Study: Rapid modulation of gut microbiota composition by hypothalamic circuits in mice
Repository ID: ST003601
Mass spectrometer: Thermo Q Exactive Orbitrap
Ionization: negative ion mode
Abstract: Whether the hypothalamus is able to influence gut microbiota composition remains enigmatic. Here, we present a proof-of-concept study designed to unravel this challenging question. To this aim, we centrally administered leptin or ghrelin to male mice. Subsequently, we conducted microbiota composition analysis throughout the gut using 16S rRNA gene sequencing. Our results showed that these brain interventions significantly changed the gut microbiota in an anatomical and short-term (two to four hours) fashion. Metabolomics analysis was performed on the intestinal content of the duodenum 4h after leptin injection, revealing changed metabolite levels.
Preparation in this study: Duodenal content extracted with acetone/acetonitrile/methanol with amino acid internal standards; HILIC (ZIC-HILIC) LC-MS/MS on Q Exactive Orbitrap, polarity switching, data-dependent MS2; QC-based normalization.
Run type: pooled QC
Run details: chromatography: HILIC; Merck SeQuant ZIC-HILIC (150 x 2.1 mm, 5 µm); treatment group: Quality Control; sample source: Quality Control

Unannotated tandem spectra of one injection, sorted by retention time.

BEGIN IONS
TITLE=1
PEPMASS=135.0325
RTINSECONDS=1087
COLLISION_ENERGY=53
65.0145 42
66.0100 17
89.0252 32
91.9892 12
91.9941 9
92.0262 100
135.0325 68
END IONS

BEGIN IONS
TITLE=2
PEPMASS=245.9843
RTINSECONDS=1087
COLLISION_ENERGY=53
61.9883 100
END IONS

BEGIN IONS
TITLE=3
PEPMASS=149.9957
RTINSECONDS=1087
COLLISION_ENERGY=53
57.3966 100
72.1528 97
75.4670 96
END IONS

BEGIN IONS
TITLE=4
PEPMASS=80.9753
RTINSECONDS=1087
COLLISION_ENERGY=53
50.0406 74
50.2288 87
50.2951 79
51.3538 82
55.5523 79
57.3100 100
END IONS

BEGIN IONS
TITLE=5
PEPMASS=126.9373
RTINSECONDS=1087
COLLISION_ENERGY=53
72.8152 14
73.8693 14
80.1871 13
82.9464 100
90.7802 15
91.9905 16
113.4634 14
END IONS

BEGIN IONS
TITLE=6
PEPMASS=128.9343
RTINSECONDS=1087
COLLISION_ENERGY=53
52.4831 19
63.9077 21
84.9437 100
91.9918 38
92.3476 26
103.3775 24
END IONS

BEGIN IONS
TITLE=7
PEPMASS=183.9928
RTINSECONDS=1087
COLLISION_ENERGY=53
57.9757 30
68.9957 100
69.9993 39
74.9757 10
91.0678 11
113.9910 18
END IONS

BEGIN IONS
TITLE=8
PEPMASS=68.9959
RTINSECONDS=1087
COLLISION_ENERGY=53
53.7953 100
63.4829 99
END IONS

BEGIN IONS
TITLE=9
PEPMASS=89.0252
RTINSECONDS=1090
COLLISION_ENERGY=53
51.3780 2
53.6853 2
58.2728 2
59.0209 2
71.0141 3
71.3149 2
83.1609 2
83.4877 2
84.2771 2
84.4637 2
89.0252 100
END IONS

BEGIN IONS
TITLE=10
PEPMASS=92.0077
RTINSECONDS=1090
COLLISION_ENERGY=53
51.2567 73
54.0673 84
55.1855 99
55.7970 83
56.5212 90
64.8492 85
74.3228 100
75.7553 94
85.2120 100
END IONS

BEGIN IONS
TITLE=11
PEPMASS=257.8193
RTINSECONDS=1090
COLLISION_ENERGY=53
53.1021 43
56.3877 44
58.5960 53
59.1408 42
62.2298 49
80.2111 49
85.5170 49
184.8770 100
202.8884 90
END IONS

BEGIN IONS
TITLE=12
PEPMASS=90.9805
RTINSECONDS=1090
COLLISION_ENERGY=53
56.0441 89
58.0514 78
60.0880 88
63.8884 84
74.0051 100
END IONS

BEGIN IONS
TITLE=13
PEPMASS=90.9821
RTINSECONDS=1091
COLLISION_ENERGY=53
50.8272 87
57.1069 73
60.6621 88
71.3915 85
73.3851 91
73.6160 75
86.7085 100
END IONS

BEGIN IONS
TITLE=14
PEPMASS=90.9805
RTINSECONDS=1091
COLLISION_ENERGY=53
54.4094 100
58.0939 98
62.8212 95
END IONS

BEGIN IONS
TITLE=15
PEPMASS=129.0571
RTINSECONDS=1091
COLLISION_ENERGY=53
57.0273 36
84.9438 100
91.9902 46
94.0932 42
96.9416 41
END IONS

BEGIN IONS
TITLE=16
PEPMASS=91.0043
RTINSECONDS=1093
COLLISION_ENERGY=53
52.0773 73
58.9508 74
82.0750 100
82.9521 73
87.9835 90
END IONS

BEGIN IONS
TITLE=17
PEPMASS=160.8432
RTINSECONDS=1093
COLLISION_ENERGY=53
51.0967 3
57.5705 4
70.4827 4
83.2422 4
103.1342 4
144.2886 4
160.8435 100
END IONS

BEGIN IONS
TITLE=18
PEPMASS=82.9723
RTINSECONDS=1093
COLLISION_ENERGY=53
56.3828 100
END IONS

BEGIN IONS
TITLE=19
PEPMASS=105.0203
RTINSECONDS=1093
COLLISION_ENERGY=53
51.2453 10
59.0139 100
66.8673 11
97.5206 13
99.6003 11
END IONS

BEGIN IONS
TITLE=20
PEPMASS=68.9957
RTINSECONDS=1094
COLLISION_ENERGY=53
51.1520 100
59.9638 90
END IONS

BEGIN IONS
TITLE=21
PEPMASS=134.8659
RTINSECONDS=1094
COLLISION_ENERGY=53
65.0146 37
66.0099 25
89.0251 14
91.9920 10
92.0261 100
134.8665 71
END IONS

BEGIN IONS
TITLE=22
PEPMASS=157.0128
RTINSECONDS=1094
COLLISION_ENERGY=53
53.0882 67
54.3524 60
56.7643 59
61.8119 59
69.5961 73
89.0254 100
91.9930 79
92.6943 68
105.5446 69
121.3642 79
END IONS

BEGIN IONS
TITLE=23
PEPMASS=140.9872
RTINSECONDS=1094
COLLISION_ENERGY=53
56.6528 81
74.1143 100
110.0331 100
END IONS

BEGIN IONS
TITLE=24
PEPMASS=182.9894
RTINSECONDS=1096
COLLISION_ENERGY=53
68.9959 100
112.9871 23
END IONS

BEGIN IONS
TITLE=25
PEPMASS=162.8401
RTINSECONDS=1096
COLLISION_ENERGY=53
61.9885 19
91.9912 9
99.1224 5
104.1219 6
162.8405 100
END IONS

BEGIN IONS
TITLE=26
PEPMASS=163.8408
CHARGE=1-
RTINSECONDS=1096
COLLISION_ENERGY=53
59.7047 42
62.3295 61
78.9600 100
79.2230 49
79.4817 64
96.9613 77
103.0141 49
END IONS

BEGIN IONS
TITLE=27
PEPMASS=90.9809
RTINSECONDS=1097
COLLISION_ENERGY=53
51.8275 86
57.4048 100
58.3627 89
61.9155 96
END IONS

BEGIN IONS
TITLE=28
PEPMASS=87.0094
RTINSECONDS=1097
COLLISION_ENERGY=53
54.4122 71
58.0658 90
60.5434 84
63.6469 83
77.9249 100
END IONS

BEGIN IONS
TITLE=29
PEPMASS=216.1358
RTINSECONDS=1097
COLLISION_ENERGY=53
53.0204 49
61.9884 70
91.9897 100
144.9184 54
182.9581 59
216.1376 56
END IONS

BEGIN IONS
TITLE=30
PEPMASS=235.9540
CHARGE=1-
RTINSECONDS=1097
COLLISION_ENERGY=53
61.9854 18
61.9883 100
91.9914 10
227.9072 10
END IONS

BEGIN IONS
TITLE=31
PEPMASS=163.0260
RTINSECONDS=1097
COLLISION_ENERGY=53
51.0565 37
61.9883 99
91.9878 79
91.9932 100
95.9645 44
159.9293 49
END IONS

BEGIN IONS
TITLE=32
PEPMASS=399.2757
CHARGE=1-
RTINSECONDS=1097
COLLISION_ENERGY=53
68.9268 29
83.0147 35
91.9892 100
91.9944 52
106.0836 34
116.9459 30
123.9635 34
283.2319 38
309.0488 42
END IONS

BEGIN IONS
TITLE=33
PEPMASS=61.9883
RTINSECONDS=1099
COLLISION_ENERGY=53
61.9883 100
END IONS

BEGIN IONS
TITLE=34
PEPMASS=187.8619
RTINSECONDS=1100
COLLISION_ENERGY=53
61.9884 100
141.8695 61
159.8800 41
187.8620 5
END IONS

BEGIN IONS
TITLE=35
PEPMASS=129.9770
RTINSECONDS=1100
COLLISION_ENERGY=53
61.9883 100
END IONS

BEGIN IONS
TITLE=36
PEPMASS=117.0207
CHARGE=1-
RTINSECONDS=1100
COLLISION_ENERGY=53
68.8796 9
73.0296 100
82.0958 8
92.9897 9
94.0171 9
99.0100 9
99.9275 9
117.0206 23
END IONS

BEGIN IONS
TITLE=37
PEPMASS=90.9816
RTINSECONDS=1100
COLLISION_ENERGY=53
56.5813 71
65.6545 83
73.2317 76
74.7091 100
75.0459 69
86.9775 83
END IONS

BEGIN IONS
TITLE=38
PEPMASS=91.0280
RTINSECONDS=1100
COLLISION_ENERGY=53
60.0490 89
76.0702 100
END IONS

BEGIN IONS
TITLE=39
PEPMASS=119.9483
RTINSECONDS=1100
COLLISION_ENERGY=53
61.9884 100
64.1865 6
72.4158 6
91.9899 12
106.3587 6
END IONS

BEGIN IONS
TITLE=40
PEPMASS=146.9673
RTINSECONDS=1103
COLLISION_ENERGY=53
61.9884 100
END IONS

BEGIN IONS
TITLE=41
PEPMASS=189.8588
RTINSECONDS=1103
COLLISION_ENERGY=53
61.9883 100
143.8665 67
161.8771 45
189.8591 5
END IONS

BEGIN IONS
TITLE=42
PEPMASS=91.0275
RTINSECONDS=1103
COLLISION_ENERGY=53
50.4744 89
65.7992 97
82.6865 100
83.4315 100
END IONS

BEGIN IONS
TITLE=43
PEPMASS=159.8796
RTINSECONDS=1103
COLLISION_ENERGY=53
61.9883 100
101.0587 18
105.0054 20
141.8698 40
143.0765 20
159.8802 47
END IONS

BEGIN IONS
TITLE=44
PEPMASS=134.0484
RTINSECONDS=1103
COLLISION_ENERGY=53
52.0313 19
91.9917 50
92.0260 27
107.0378 29
134.0491 100
END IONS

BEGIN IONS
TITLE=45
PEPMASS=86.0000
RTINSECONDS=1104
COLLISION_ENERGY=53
59.6865 55
66.1127 44
67.6177 49
79.7926 55
86.0002 100
END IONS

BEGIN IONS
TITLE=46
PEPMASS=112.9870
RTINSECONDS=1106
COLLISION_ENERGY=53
68.9958 100
112.9873 4
END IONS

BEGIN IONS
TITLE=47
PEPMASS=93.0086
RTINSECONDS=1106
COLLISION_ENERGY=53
54.5255 87
57.5869 92
58.2218 87
75.4134 95
77.7579 100
END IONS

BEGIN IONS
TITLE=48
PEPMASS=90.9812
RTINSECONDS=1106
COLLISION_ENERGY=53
52.7603 97
54.8491 100
END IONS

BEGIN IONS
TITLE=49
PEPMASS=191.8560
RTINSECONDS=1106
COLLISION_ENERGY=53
61.9884 100
91.9892 19
91.9939 11
103.9017 10
121.9947 10
145.8638 57
163.8745 41
END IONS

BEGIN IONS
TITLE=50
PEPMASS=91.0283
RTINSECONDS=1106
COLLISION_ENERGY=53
51.7505 73
53.0402 89
61.2213 93
68.0460 100
69.5173 86
73.5365 85
END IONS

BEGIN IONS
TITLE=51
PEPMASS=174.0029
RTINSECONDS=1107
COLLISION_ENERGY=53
55.0016 11
61.9883 100
91.9922 17
128.0366 18
END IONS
